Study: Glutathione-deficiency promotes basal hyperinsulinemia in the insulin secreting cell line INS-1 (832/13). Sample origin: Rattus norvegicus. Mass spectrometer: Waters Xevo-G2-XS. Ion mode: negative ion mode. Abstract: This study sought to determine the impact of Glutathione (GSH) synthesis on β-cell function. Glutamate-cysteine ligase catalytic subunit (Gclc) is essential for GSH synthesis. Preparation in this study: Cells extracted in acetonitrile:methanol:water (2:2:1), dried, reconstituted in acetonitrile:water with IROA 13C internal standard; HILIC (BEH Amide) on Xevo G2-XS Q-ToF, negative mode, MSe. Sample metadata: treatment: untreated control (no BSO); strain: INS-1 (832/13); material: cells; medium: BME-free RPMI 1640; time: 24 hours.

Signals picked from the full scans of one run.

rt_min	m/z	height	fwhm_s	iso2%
5.81	528.203	9.7e3	3	12
5.81	421.135	7.2e3	2	-
5.81	446.175	6.4e3	6	-
5.82	405.141	5.5e4	9	-
5.82	167.043	2.0e4	8	-
5.82	230.037	6.4e4	4	-
5.82	363.105	5.9e3	5	-
5.82	259.129	5.6e3	5	-
5.83	292.059	2.2e4	3	7
5.83	395.115	1.3e4	5	-
5.83	296.085	7.0e3	8	-
5.83	313.435	6.9e4	7	-
5.83	227.066	5.3e4	6	-
5.83	162.029	9.7e3	14	-
5.83	307.113	6.9e3	3	-
5.84	145.286	8.7e4	3	-
5.84	481.165	7.6e4	4	3
5.84	314.289	3.7e4	5	-
5.84	329.087	1.3e4	5	-
5.84	359.124	9.8e3	3	-
5.84	406.144	8.4e3	9	-
5.84	270.221	8.3e3	2	-
5.84	125.034	6.6e3	4	-
5.84	145.859	4.2e4	3	-
5.84	145.397	1.5e4	2	-
5.84	649.215	1.4e4	4	8
5.84	101.071	1.3e4	4	-
5.84	127.310	1.2e4	2	-
5.84	221.092	1.1e4	3	-
5.84	118.040	1.0e4	6	-
5.84	985.321	7.7e3	3	13
5.84	333.087	7.3e3	2	-
5.85	817.263	1.4e4	4	9
5.85	84.044	5.8e3	4	-
5.85	288.087	2.4e4	3	-
5.87	1199.064	1.3e4	3	-
5.88	217.061	2.2e4	3	-
5.88	269.162	6.7e3	2	-
5.88	508.195	6.5e3	9	-
5.89	230.040	6.1e4	4	-
5.89	217.064	2.1e4	3	-
5.89	270.167	1.3e4	2	-
5.89	216.067	5.6e3	2	-
5.89	104.034	7.6e4	4	-
5.89	186.038	7.7e3	6	-
5.89	871.939	6.1e3	3	-
5.90	231.060	1.5e4	3	-
5.90	446.181	6.0e3	6	-
5.90	74.023	5.6e3	4	-
5.90	907.459	6.7e3	3	-
5.91	450.114	9.6e3	5	-
5.91	185.057	2.1e4	2	-
5.91	131.045	1.5e4	3	-
5.91	113.034	8.5e3	3	-
5.91	158.045	7.4e3	3	-
5.91	114.055	5.9e3	3	-
5.92	303.110	2.0e4	3	-
5.95	358.123	8.6e4	2	3
5.95	172.956	1.0e4	5	-
5.95	154.946	6.5e3	5	-
5.95	407.132	6.3e3	1	-
5.95	448.153	6.1e4	3	-
5.95	422.177	6.2e3	3	-
5.95	344.108	6.2e3	2	-
5.96	248.970	9.7e3	3	-
5.96	331.112	9.1e3	5	-
5.96	367.120	8.9e3	4	-
5.96	457.153	6.4e3	5	-
5.97	334.113	2.9e4	4	-
5.97	343.118	8.2e3	4	-
5.97	101.024	2.7e4	3	-
5.98	228.063	1.9e4	3	-
5.98	248.063	1.6e4	3	-
5.98	232.082	1.4e4	4	-
5.98	365.081	1.3e4	2	-
5.98	275.049	1.2e4	3	-
5.98	583.195	1.0e4	2	-
5.98	262.091	1.0e4	6	-
5.98	378.151	7.8e3	3	-
5.98	450.150	7.6e3	2	-
5.98	300.070	7.1e3	2	-
5.98	220.082	6.3e3	5	-
5.98	348.110	6.3e3	3	-
5.98	399.144	6.0e3	3	-
5.98	540.182	5.9e3	3	18
5.98	118.049	6.9e4	5	2
5.98	403.132	2.6e4	3	-
5.98	469.154	2.2e4	2	-
5.98	379.121	2.0e4	3	-
5.98	107.048	1.6e4	3	-
5.98	355.112	1.4e4	3	-
5.98	251.039	9.7e3	2	-
5.98	188.044	9.1e3	3	-
5.98	493.164	5.6e3	3	-
5.99	166.060	2.1e4	3	-
5.99	445.600	1.7e4	3	-
5.99	547.784	9.1e3	3	-
5.99	288.087	6.2e3	5	-
6.00	214.071	1.5e4	53	-
6.00	282.065	2.9e4	8	6
6.00	433.193	2.2e4	3	-
6.00	377.058	1.1e4	4	-
6.01	322.111	3.2e4	2	-
6.01	305.098	1.8e4	11	-
6.01	161.044	1.1e4	2	-
6.01	167.064	6.4e3	2	-
6.01	299.099	2.6e4	3	-
6.01	937.370	1.4e4	3	-
6.01	494.192	1.3e4	4	-
6.01	286.099	1.1e4	2	-
6.01	1194.476	8.0e3	2	-
6.01	253.009	7.6e3	5	-
6.02	539.166	1.8e4	3	-
6.02	411.164	7.7e3	3	-
6.02	258.069	6.6e3	1	-
6.02	203.066	5.9e3	11	-
6.02	242.366	7.6e4	2	-
6.02	78.957	7.4e4	3	-
6.02	197.021	6.9e4	3	2
6.02	152.994	4.8e4	3	-
6.02	316.440	4.7e4	3	-
6.02	383.114	2.7e4	3	-
6.02	231.060	2.5e4	2	-
6.02	243.233	1.6e4	2	-
6.02	185.021	1.6e4	3	-
6.02	956.336	1.3e4	3	-
6.02	499.180	1.2e4	2	7
6.02	245.079	1.1e4	2	-
6.02	410.097	9.2e3	3	-
6.02	375.154	7.2e3	2	-
6.02	384.112	6.1e3	2	-
6.02	450.091	5.9e3	2	-
6.02	454.123	5.8e3	2	-
6.02	319.092	5.8e3	4	-
6.03	442.122	6.1e4	2	3
6.03	226.048	4.4e4	3	-
6.03	830.324	3.0e4	2	7
6.03	168.042	1.9e4	3	-
6.03	707.194	1.6e4	3	6
6.03	398.119	1.4e4	3	-
6.03	816.308	1.1e4	2	-
6.03	964.296	8.9e3	3	12
6.03	1087.430	7.0e3	2	17
6.03	942.319	6.2e3	2	-
6.04	407.127	2.3e4	5	-
6.04	417.164	9.3e3	2	-
6.04	227.115	6.5e3	4	-
6.04	218.067	1.4e4	4	-
6.05	195.049	7.0e4	5	-
6.05	236.076	6.9e4	4	-
6.05	537.203	4.5e4	2	-
6.05	280.410	3.8e4	3	-
6.05	116.034	1.9e4	4	-
6.05	218.064	1.5e4	4	-
6.05	160.290	1.0e4	2	-
6.05	98.060	5.8e3	4	-
6.05	488.113	5.7e3	3	-
6.06	463.154	8.4e4	3	3
6.06	583.197	8.2e4	4	5
6.06	448.152	6.2e4	4	-
6.06	362.106	2.0e4	4	-
6.06	344.112	1.6e4	3	-
6.06	328.111	3.7e4	4	3
6.06	373.121	3.0e4	4	-
6.06	301.101	9.9e3	4	-
6.06	337.113	9.4e3	5	-
6.06	287.087	7.7e3	4	-
6.06	434.140	7.3e3	4	-
6.06	421.144	6.2e3	5	-
6.08	493.162	1.6e4	4	-
6.09	457.153	1.6e4	5	5
6.09	469.155	8.3e3	8	-
6.09	356.141	6.0e3	4	-
6.09	399.143	2.5e4	4	10
6.09	245.115	1.3e4	3	-
6.09	540.182	8.1e3	6	-
6.09	255.232	6.5e3	8	-
6.09	446.193	5.7e3	10	-
6.10	248.973	1.1e4	4	-
6.10	476.182	6.2e3	4	-
6.10	419.184	4.1e4	3	-
6.10	396.116	2.8e4	3	-
6.10	365.081	1.7e4	6	-
6.10	248.970	1.0e4	8	-
6.10	173.092	9.5e3	5	-
6.11	408.160	1.2e4	3	-
6.11	1180.970	9.7e3	3	-
6.11	418.186	9.1e3	3	-
6.11	608.789	1.1e4	3	-
6.12	359.124	6.0e3	7	-
6.13	196.993	1.1e4	5	-
6.13	1142.525	6.4e3	2	-
6.13	172.957	2.8e4	6	-
6.13	154.946	1.6e4	6	-
6.13	232.925	6.4e3	3	-
6.14	307.114	8.7e3	5	-
6.14	374.085	8.6e3	7	-
6.14	286.058	6.4e3	5	-
6.14	232.922	5.8e3	3	-
6.14	270.063	7.4e4	3	-
6.14	230.037	6.2e3	7	-
6.15	182.022	1.9e4	4	-
6.15	506.136	7.7e3	3	-
6.15	239.078	7.0e4	3	-
6.15	161.045	2.3e4	3	-
6.15	367.105	1.7e4	2	-
6.15	225.061	9.3e3	1	-
6.15	221.013	8.4e3	3	-
6.15	479.115	6.8e3	3	34
6.15	333.058	6.0e3	4	-
6.17	218.064	6.9e3	5	-
6.17	658.198	5.5e4	2	6
6.17	382.098	1.8e4	2	-
6.17	427.109	1.3e4	2	-
6.17	597.189	1.0e4	2	11
6.17	391.098	1.0e4	2	-
6.17	397.098	7.0e3	2	-
6.18	517.140	3.1e4	2	-
6.18	299.025	3.1e4	2	-
6.18	615.187	1.3e4	2	-
6.18	556.165	9.1e3	5	-
6.18	555.181	6.4e3	5	-
6.18	621.220	8.9e3	5	-
6.18	657.212	6.5e3	4	-
6.19	1182.471	6.4e3	4	-
6.19	593.206	5.6e3	2	-
6.19	1162.204	4.2e4	3	8
6.19	140.011	2.7e4	4	-
6.19	451.300	1.6e4	3	-
6.19	903.171	1.1e4	2	24
6.19	1180.972	1.0e4	4	-
6.19	256.060	8.7e3	2	-
6.19	613.135	7.5e3	3	-
6.19	377.104	6.6e3	3	-
6.19	467.058	6.0e3	3	-
6.19	786.973	5.7e3	5	-
6.20	214.317	7.3e4	2	-
6.20	78.957	4.9e4	3	-
6.20	152.994	3.5e4	3	-
6.20	508.141	1.5e4	2	-
6.20	219.063	5.7e3	3	-
6.20	418.101	3.7e4	3	6
6.20	296.051	2.7e4	3	3
6.20	495.158	2.0e4	2	-
6.20	442.168	1.6e4	2	-
6.20	655.142	5.6e3	3	-
6.21	453.089	8.0e3	3	-
6.21	719.255	6.7e3	4	-
6.21	648.220	5.8e3	4	-
6.22	474.127	2.4e4	5	-
6.22	227.112	5.8e3	4	-
6.22	299.025	3.1e4	3	-
6.22	431.583	6.7e3	3	-
6.22	337.125	6.1e3	3	-
6.23	511.214	3.0e4	2	-
6.23	484.143	1.2e4	3	-
6.23	382.097	9.9e3	3	-
6.23	391.099	7.5e3	3	-
6.23	275.178	6.4e3	3	-
6.23	274.177	5.3e4	3	-
6.23	507.103	4.2e4	2	-
6.23	931.363	1.1e4	3	20
6.23	359.153	8.9e3	3	-
6.24	270.066	5.0e4	2	6
6.24	909.380	3.5e4	3	15
6.24	454.184	2.6e4	3	-
6.24	248.973	1.1e4	6	-
6.24	196.994	1.1e4	8	-
6.24	427.106	8.7e3	3	-
6.24	232.925	6.6e3	3	-
6.24	270.063	5.0e4	3	6
6.24	172.956	2.8e4	8	8
6.24	154.946	1.7e4	6	-
6.24	150.022	1.5e4	3	-
6.24	240.127	7.3e3	2	-
6.25	240.130	7.8e3	3	-
6.25	320.091	8.2e3	3	-
6.25	322.069	5.8e3	3	-
6.26	376.102	6.8e4	3	-
6.26	117.018	4.8e4	3	-
6.26	121.031	1.7e4	3	-
6.26	473.115	1.4e4	2	-
6.26	256.060	1.3e4	3	-
6.26	436.228	1.1e4	3	-
6.26	529.132	6.0e3	2	-
6.26	321.053	1.3e4	2	-
6.26	326.091	6.6e3	3	-
6.27	495.144	3.2e4	2	-
6.27	496.155	1.1e4	3	-
6.27	375.100	6.4e3	2	-
6.28	236.076	5.5e4	3	-
6.28	116.034	4.4e4	3	-
6.28	192.086	9.7e3	4	-
6.28	404.127	6.5e3	3	-
6.28	318.082	1.1e4	3	-
6.29	567.200	7.0e4	3	-
6.29	589.233	6.8e4	3	-
6.29	566.192	2.1e4	3	-
6.29	469.188	7.2e3	2	-
6.29	628.332	6.0e3	3	-
6.30	267.073	1.6e4	3	-
6.30	588.229	1.6e4	3	-
6.30	520.218	1.3e4	3	-
6.30	508.218	1.3e4	3	-
6.30	470.190	1.1e4	3	-
6.30	441.163	1.1e4	2	-
6.30	507.218	8.2e3	2	-
6.30	477.160	6.1e3	3	-
6.30	499.216	8.4e4	2	-
6.30	415.142	7.7e4	3	-
6.30	388.121	5.8e4	3	-
6.30	399.154	5.7e4	3	-
6.30	498.215	4.4e4	2	-
6.30	398.149	3.0e4	3	-
6.30	391.122	2.7e4	3	-
6.30	414.139	1.7e4	3	-
6.30	390.121	1.6e4	3	-
6.30	385.134	1.4e4	3	-
6.30	387.119	1.3e4	3	-
6.30	497.209	9.4e3	2	-
6.30	458.191	9.0e3	3	-
6.30	397.146	7.9e3	3	-
6.30	519.212	6.7e3	3	-
6.31	188.055	5.8e4	2	-
6.31	411.164	4.0e4	3	-
6.31	351.143	2.1e4	3	-
6.31	457.156	1.6e4	3	-
6.31	571.242	1.6e4	2	-
6.31	570.232	9.3e3	3	-
6.31	413.375	8.2e3	2	-
6.31	170.044	7.3e3	2	-
6.31	289.103	7.0e3	3	-
6.31	410.158	6.0e3	3	-
6.31	247.093	5.8e3	4	-
6.31	308.118	3.4e4	3	-
6.31	127.050	1.9e4	8	-
6.31	314.097	6.8e3	3	-
6.31	317.082	6.7e3	3	-
6.31	309.117	5.7e3	4	-
6.32	386.119	1.5e4	3	-
6.32	259.093	1.0e4	8	-
6.32	434.140	8.1e3	3	-
6.32	596.191	2.9e4	3	8
6.32	506.159	2.0e4	3	-
6.32	620.245	1.3e4	3	-
6.32	525.154	1.0e4	3	-
6.32	619.238	6.5e3	3	-
6.33	222.098	3.2e4	4	-
6.33	348.090	1.2e4	3	-
6.33	555.166	3.7e4	3	5
6.33	465.135	7.4e3	2	-
6.34	94.979	1.3e4	19	-
6.34	301.070	1.2e4	4	-
6.34	248.973	1.0e4	5	-
6.35	293.099	2.0e4	3	-
6.35	504.186	7.7e3	3	-
6.35	642.247	6.2e3	2	-
6.36	176.055	2.4e4	5	-
6.36	435.124	2.1e4	4	6
6.36	324.093	1.2e4	3	-
6.36	104.034	1.1e4	5	-
6.36	287.094	6.7e4	2	-
6.36	280.105	5.8e4	3	-
6.36	245.076	1.5e4	1	-
6.36	466.172	9.5e3	3	-
6.36	299.099	7.5e3	4	-
6.36	328.114	6.1e3	3	-
6.36	405.112	5.9e3	3	-
6.37	500.200	4.6e4	2	5
6.37	380.059	2.8e4	5	13
6.37	359.043	1.2e4	3	-
6.37	286.061	6.4e3	3	-
6.37	244.064	6.1e3	3	-
6.37	168.027	4.7e4	6	-
6.37	146.381	2.2e4	2	-
6.37	337.062	2.1e4	3	-
6.37	586.176	1.9e4	3	-
6.37	304.060	6.5e3	3	-
6.38	146.846	5.2e4	2	-
6.38	151.061	3.7e4	3	-
6.38	148.048	3.2e4	3	-
6.38	128.296	3.0e4	2	-
6.38	241.083	1.3e4	2	-
6.38	133.050	1.1e4	3	-
6.38	572.078	1.1e4	3	-
6.38	186.076	7.8e3	3	-
6.38	331.056	7.5e3	3	-
6.38	150.058	5.7e3	3	-
6.39	445.369	3.0e4	2	-
6.39	596.199	1.7e4	3	-
6.39	401.202	8.5e3	2	-
6.39	247.097	8.0e3	3	-
6.39	149.055	6.6e3	3	-
6.39	445.541	5.8e3	2	-
6.39	144.066	5.3e4	2	-
6.39	308.420	4.7e4	3	-
6.39	246.100	4.5e4	2	-
6.39	218.067	2.7e4	3	-
6.39	349.071	1.8e4	3	-
6.39	640.171	1.7e4	2	-
